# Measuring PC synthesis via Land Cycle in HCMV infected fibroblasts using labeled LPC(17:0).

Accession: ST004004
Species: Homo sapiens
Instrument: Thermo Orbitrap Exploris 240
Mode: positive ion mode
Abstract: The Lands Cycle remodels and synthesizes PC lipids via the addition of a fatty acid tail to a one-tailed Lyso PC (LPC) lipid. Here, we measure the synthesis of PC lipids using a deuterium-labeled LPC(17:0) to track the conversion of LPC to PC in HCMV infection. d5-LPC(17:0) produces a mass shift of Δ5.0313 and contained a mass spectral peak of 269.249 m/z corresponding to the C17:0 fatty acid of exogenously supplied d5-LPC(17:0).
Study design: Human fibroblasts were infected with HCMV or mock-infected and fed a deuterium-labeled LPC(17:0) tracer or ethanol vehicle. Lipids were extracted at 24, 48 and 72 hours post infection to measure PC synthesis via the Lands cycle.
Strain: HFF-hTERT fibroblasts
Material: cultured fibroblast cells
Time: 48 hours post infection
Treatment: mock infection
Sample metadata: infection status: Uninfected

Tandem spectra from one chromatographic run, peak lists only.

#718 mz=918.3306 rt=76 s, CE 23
98.5522,73.1
102.3036,75.0
107.9674,100.0
203.1641,77.2
328.4345,81.6
791.7922,76.6

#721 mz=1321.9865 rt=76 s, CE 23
207.2639,14.9
321.3245,14.5
356.4212,13.5
385.1630,18.6
677.2161,13.5
1321.9877,100.0

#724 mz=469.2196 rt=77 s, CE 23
75.0486,22.3
133.0641,22.6
192.1635,28.1
204.2396,23.6
331.8101,25.4
340.8711,22.9
469.2204,100.0

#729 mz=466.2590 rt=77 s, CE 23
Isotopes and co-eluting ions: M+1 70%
159.8415,84.1
175.1666,100.0
245.8064,93.3
334.4029,74.4

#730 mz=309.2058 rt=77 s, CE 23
90.8826,79.9
90.9769,82.7
108.0057,81.9
160.1681,85.6
282.2397,100.0

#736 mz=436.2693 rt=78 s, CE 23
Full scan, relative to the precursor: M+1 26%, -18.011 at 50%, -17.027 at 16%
50.9297,91.1
57.9114,99.6
84.9924,92.4
92.0940,88.4
176.0631,98.3
255.9452,97.9
266.0307,99.7
340.2527,100.0
361.2164,92.5
379.0231,94.8

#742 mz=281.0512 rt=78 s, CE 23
69.0967,54.0
85.0498,66.5
188.7987,54.2
281.0513,100.0

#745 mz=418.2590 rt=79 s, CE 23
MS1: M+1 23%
56.0167,92.1
57.0543,94.3
69.0785,96.1
120.0094,100.0

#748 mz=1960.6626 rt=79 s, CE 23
151.5789,77.9
217.7295,93.7
239.6322,86.5
300.1432,77.6
310.5052,89.5
560.0744,78.2
1404.4758,84.5
1516.3489,86.6
1653.7947,100.0
1848.7235,88.3

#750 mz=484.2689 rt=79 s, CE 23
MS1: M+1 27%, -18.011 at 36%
65.9554,91.5
255.0489,100.0
289.3346,87.6
338.3492,88.2
349.1857,82.8
371.3426,93.0
408.8701,90.1

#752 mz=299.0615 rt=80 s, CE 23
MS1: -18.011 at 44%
83.1061,32.3
184.0869,37.0
225.1280,38.7
234.7505,39.4
299.0611,100.0

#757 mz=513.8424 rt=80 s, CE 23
66.9041,99.9
119.8615,85.9
140.0820,93.4
235.0372,99.7
283.9878,82.8
301.3562,88.4
339.1771,100.0

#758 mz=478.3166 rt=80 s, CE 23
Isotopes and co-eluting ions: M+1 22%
77.0487,100.0
88.8925,96.9
236.1279,93.5
275.0531,87.7

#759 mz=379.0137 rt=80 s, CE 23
58.0328,81.2
79.8806,79.1
124.0845,77.2
262.9564,100.0

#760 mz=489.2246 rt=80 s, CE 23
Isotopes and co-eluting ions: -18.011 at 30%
71.0770,6.2
73.9813,6.1
96.0521,6.8
131.8624,6.3
132.1143,5.8
313.6965,6.2
418.9954,8.5
489.2245,100.0

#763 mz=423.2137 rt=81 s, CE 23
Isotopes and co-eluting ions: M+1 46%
57.0201,6.5
63.9093,6.4
68.0138,5.9
124.0016,6.6
202.9748,7.0
408.5039,6.2
423.2145,100.0

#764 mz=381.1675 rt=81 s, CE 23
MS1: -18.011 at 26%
161.8967,6.6
238.1577,7.6
321.8484,6.4
379.2440,7.1
381.1671,100.0

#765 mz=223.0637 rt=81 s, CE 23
88.9463,9.3
203.0849,42.6
223.0640,100.0

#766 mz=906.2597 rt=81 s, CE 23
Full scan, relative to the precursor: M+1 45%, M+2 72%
107.9670,86.5
116.8923,55.0
128.8627,56.4
129.9946,52.8
340.7330,48.7
342.8650,46.7
429.0872,100.0
840.4518,56.6

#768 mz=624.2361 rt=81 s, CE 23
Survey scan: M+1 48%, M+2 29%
95.0563,46.4
142.8484,43.5
145.8183,45.3
221.0848,72.5
239.0953,91.0
265.7054,44.9
295.1031,100.0
376.8076,58.0
440.7707,43.9
522.7483,43.8

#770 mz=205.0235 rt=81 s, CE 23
88.9781,24.0
99.1186,7.5
125.0501,7.7
152.0930,7.5
163.8468,7.5
205.0232,100.0

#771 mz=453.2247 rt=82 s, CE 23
69.9853,44.6
73.7615,45.0
80.3879,41.2
97.6330,46.4
98.7533,48.7
117.5548,42.4
166.4294,46.4
205.2808,40.7
230.8681,42.4
453.2234,100.0

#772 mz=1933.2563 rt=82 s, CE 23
156.1622,88.9
180.2551,92.5
191.3236,100.0
208.0495,91.2
249.3077,81.4
259.0885,81.6
352.1049,96.8
423.4431,91.1
576.3599,95.3
781.0535,86.6

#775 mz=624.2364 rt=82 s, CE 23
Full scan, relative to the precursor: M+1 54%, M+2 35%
68.9885,85.9
82.0581,81.0
99.8535,87.8
239.0499,86.7
268.9777,76.5
286.1606,88.2
621.3099,100.0

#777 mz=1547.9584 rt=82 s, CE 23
165.2803,93.8
218.8548,85.6
221.8671,86.2
283.3513,95.2
286.4724,91.4
300.0384,99.4
304.5932,99.2
433.3625,92.5
471.7780,89.0
1160.4672,100.0

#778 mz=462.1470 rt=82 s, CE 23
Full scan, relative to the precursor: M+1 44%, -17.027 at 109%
81.9529,80.0
173.8411,90.8
224.8498,91.5
307.6804,93.0
341.6889,89.9
407.9390,100.0

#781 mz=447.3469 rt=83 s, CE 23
54.9478,89.6
100.9724,86.3
168.0254,95.9
273.8715,83.4
330.1953,81.7
334.3336,91.1
429.1449,100.0
434.4796,84.0

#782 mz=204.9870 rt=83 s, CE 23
47.9220,9.8
88.9780,16.6
127.1577,8.5
140.9961,8.4
204.9871,100.0

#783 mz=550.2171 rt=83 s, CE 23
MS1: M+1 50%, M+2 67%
95.9893,100.0
147.0300,79.2
177.8919,82.5
187.0584,87.1
346.1076,76.2
371.3680,95.4

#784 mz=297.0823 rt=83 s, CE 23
67.9166,91.9
155.9607,95.5
168.0353,95.2
176.0176,100.0
281.9160,97.7
